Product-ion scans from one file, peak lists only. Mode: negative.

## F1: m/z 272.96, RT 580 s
strong (>30%): 158.94
medium (5-30%): 228.94
weak (<5%): 115.00 198.97

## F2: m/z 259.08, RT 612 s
strong (>30%): 213.06
medium (5-30%): 231.09
weak (<5%): 196.14

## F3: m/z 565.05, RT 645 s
strong (>30%): 323.05
medium (5-30%): 428.85
weak (<5%): 211.03 385.05 390.89 403.08

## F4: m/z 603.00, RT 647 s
strong (>30%): 323.07 441.10 466.77 518.71 560.02
medium (5-30%): 359.03 377.11 428.82 470.05 483.09 585.06
weak (<5%): 241.13 329.04 534.68

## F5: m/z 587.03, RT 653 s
strong (>30%): 323.15 425.15 450.80 502.75
medium (5-30%): 210.98 241.05 343.05 412.83 440.99 467.06 483.11 544.05 569.12
weak (<5%): 407.06

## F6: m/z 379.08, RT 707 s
strong (>30%): 341.14
medium (5-30%): 217.06 343.25
weak (<5%): 342.18

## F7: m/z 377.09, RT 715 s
strong (>30%): 341.13
medium (5-30%): 215.12

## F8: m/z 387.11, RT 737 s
strong (>30%): 341.21

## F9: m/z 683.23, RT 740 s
strong (>30%): 341.16

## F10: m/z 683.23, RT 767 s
strong (>30%): 341.23

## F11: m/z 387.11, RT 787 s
strong (>30%): 341.16

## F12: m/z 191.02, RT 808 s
strong (>30%): 110.90
medium (5-30%): 172.99
weak (<5%): 128.97

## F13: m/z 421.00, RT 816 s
strong (>30%): 190.99
weak (<5%): 403.09

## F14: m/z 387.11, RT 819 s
strong (>30%): 341.14

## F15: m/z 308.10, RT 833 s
strong (>30%): 127.94
weak (<5%): 179.05

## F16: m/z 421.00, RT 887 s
strong (>30%): 191.03
weak (<5%): 402.93

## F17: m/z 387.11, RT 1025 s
strong (>30%): 341.14

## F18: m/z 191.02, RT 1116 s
strong (>30%): 110.88
medium (5-30%): 172.93
weak (<5%): 129.05

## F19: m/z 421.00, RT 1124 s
strong (>30%): 191.00
medium (5-30%): 403.06
weak (<5%): 317.00

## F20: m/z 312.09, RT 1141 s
strong (>30%): 133.97 265.98

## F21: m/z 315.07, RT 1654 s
strong (>30%): 151.89 153.03
medium (5-30%): 107.92 108.94 163.10 164.97 225.12 268.96
weak (<5%): 177.08 181.05 194.98 207.09 222.93 279.11

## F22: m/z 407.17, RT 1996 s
strong (>30%): 203.04

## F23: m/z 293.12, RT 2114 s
strong (>30%): 131.08
medium (5-30%): 100.98 113.07 173.04
weak (<5%): 88.90 118.98 127.98 142.99 275.18

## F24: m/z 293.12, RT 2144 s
strong (>30%): 131.08
medium (5-30%): 100.97 113.01 173.06
weak (<5%): 88.88 118.95 203.01

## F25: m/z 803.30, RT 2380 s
strong (>30%): 597.30 759.33
medium (5-30%): 641.22
weak (<5%): 451.21 623.23 785.47

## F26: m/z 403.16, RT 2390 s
strong (>30%): 241.11
medium (5-30%): 197.04 357.26 385.06
weak (<5%): 307.04 313.14 343.19 361.26 386.20

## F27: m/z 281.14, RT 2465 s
strong (>30%): 237.11
medium (5-30%): 122.99 171.11 201.13 207.16 219.11
weak (<5%): 189.12

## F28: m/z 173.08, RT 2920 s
strong (>30%): 130.99
weak (<5%): 113.12

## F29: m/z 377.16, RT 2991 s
strong (>30%): 359.21

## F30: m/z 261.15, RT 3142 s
strong (>30%): 243.14
weak (<5%): 173.13

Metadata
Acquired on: LTQ-FT
